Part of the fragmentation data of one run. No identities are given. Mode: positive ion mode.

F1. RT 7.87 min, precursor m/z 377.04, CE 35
m_z <- c(309.00, 308.05)
intensity <- c(100, 34)

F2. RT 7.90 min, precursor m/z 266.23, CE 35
m_z <- c(237.94, 249.04, 202.02, 248.05, 251.14, 250.20, 165.92, 238.94, 167.10, 174.09)
intensity <- c(100, 90, 42, 29, 25, 16, 14, 8, 6, 5)

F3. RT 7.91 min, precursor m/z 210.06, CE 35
m_z <- c(192.91, 174.97)
intensity <- c(100, 6)

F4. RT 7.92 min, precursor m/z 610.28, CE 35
m_z <- c(448.22, 397.21, 398.28, 449.24, 577.32, 195.16, 436.20, 368.20, 365.28, 578.27, 236.21)
intensity <- c(100, 99, 26, 23, 22, 15, 14, 13, 12, 9, 7)

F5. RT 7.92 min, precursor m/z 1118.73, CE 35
m_z <- c(987.51, 809.88)
intensity <- c(100, 92)

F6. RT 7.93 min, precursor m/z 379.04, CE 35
m_z <- c(310.97, 309.99)
intensity <- c(100, 33)

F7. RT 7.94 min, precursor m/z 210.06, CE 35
m_z <- c(192.88, 175.04)
intensity <- c(100, 6)

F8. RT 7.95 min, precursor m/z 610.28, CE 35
m_z <- c(448.21, 397.19, 398.21, 449.28, 577.29, 195.11, 436.14, 365.21, 368.14, 578.33, 236.23, 366.25, 592.22, 369.18, 437.24)
intensity <- c(100, 100, 36, 33, 24, 17, 15, 14, 11, 11, 7, 6, 5, 5, 5)

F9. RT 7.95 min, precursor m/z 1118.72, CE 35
m_z <- c(1011.42, 478.22)
intensity <- c(100, 14)

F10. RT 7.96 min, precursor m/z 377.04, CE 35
m_z <- c(308.94, 307.92)
intensity <- c(100, 28)

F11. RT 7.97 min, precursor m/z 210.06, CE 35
m_z <- c(192.96, 174.91)
intensity <- c(100, 6)

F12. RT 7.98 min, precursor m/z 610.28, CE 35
m_z <- c(448.23, 397.23, 398.30, 449.22, 577.27, 195.18, 436.19, 368.16, 365.20, 578.30, 236.26, 366.25)
intensity <- c(100, 99, 24, 24, 24, 14, 13, 12, 12, 9, 7, 5)

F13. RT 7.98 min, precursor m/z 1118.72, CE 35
m_z <- c(763.48)
intensity <- c(100)

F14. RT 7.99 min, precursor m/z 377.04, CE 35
m_z <- c(309.00, 307.95)
intensity <- c(100, 29)

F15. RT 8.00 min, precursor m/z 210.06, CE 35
m_z <- c(192.93, 174.96)
intensity <- c(100, 6)

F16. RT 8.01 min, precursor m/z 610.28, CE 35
m_z <- c(397.24, 448.19, 398.25, 449.23, 577.25, 195.12, 436.18, 365.20, 368.17, 578.23, 236.19, 366.30)
intensity <- c(100, 100, 28, 26, 25, 15, 13, 12, 11, 8, 6, 6)

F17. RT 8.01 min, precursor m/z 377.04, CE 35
m_z <- c(308.98, 307.99)
intensity <- c(100, 29)

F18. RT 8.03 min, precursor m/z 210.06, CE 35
m_z <- c(192.91, 175.04)
intensity <- c(100, 6)

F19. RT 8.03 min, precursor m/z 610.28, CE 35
m_z <- c(448.23, 397.29, 398.27, 449.29, 577.24, 195.09, 578.28, 436.15, 368.16, 365.26, 366.31, 236.23, 369.27)
intensity <- c(100, 97, 40, 33, 18, 15, 13, 12, 11, 8, 7, 7, 6)

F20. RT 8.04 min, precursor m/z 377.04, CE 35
m_z <- c(308.97, 307.99)
intensity <- c(100, 31)

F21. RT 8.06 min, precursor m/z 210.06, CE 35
m_z <- c(192.92, 174.96)
intensity <- c(100, 5)

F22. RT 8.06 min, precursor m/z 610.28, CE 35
m_z <- c(448.19, 397.25, 577.27, 398.36, 449.21, 195.12, 436.20, 365.29, 368.15, 578.27, 236.15)
intensity <- c(100, 94, 26, 25, 24, 15, 15, 12, 11, 9, 7)

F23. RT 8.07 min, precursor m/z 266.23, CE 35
m_z <- c(237.92, 202.07, 249.09, 248.23, 251.09, 167.13, 166.05, 195.05, 174.08, 186.20, 223.05, 238.93, 224.92, 202.93, 221.37, 224.21)
intensity <- c(100, 44, 34, 32, 20, 15, 13, 11, 8, 7, 7, 6, 6, 5, 5, 4)

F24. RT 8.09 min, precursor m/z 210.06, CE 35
m_z <- c(192.98, 175.02)
intensity <- c(100, 5)

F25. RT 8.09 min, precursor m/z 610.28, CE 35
m_z <- c(448.21, 397.28, 398.25, 577.21, 449.23, 195.12, 436.19, 365.26, 368.19, 578.34, 236.15)
intensity <- c(100, 100, 24, 23, 22, 15, 13, 11, 11, 9, 7)

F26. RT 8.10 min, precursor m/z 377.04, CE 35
m_z <- c(309.00, 307.96)
intensity <- c(100, 31)

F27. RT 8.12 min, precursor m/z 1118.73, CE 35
m_z <- c(855.22, 598.52, 1100.17, 962.71)
intensity <- c(100, 95, 86, 41)

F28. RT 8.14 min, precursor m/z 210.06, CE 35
m_z <- c(192.92, 175.10)
intensity <- c(100, 6)

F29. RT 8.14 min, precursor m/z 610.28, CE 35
m_z <- c(397.24, 448.19, 577.25, 398.25, 449.18, 195.11, 436.07, 368.17, 365.26, 578.25, 236.16)
intensity <- c(100, 94, 25, 24, 23, 15, 14, 12, 12, 9, 7)

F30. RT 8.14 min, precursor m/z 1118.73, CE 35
m_z <- c(500.37)
intensity <- c(100)

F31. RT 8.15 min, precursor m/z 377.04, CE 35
m_z <- c(309.01, 307.99)
intensity <- c(100, 32)

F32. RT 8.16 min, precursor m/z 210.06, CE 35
m_z <- c(192.93, 174.99)
intensity <- c(100, 6)

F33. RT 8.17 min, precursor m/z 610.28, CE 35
m_z <- c(397.24, 448.21, 398.25, 449.29, 577.31, 195.09, 436.21, 365.21, 368.21, 578.33, 236.21, 366.32)
intensity <- c(100, 98, 28, 25, 22, 15, 14, 11, 11, 9, 7, 5)

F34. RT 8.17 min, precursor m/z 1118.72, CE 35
m_z <- c(909.02)
intensity <- c(100)

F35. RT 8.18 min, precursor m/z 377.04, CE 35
m_z <- c(308.97, 307.96)
intensity <- c(100, 31)

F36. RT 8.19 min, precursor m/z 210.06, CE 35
m_z <- c(192.93, 175.02)
intensity <- c(100, 6)

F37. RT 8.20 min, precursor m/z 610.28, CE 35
m_z <- c(448.21, 397.29, 449.19, 398.27, 577.31, 195.12, 436.11, 578.36, 365.25, 368.13, 236.20, 366.32, 437.14)
intensity <- c(100, 97, 37, 33, 22, 16, 14, 13, 13, 10, 8, 7, 5)

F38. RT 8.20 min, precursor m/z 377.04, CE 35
m_z <- c(308.96, 307.99)
intensity <- c(100, 31)

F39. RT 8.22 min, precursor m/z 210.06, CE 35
m_z <- c(192.89, 175.06)
intensity <- c(100, 6)

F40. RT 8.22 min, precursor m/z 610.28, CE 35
m_z <- c(448.25, 397.25, 398.26, 449.23, 577.28, 195.09, 436.14, 368.15, 365.23, 578.36, 236.20, 366.15)
intensity <- c(100, 96, 28, 27, 21, 14, 13, 11, 10, 8, 7, 5)
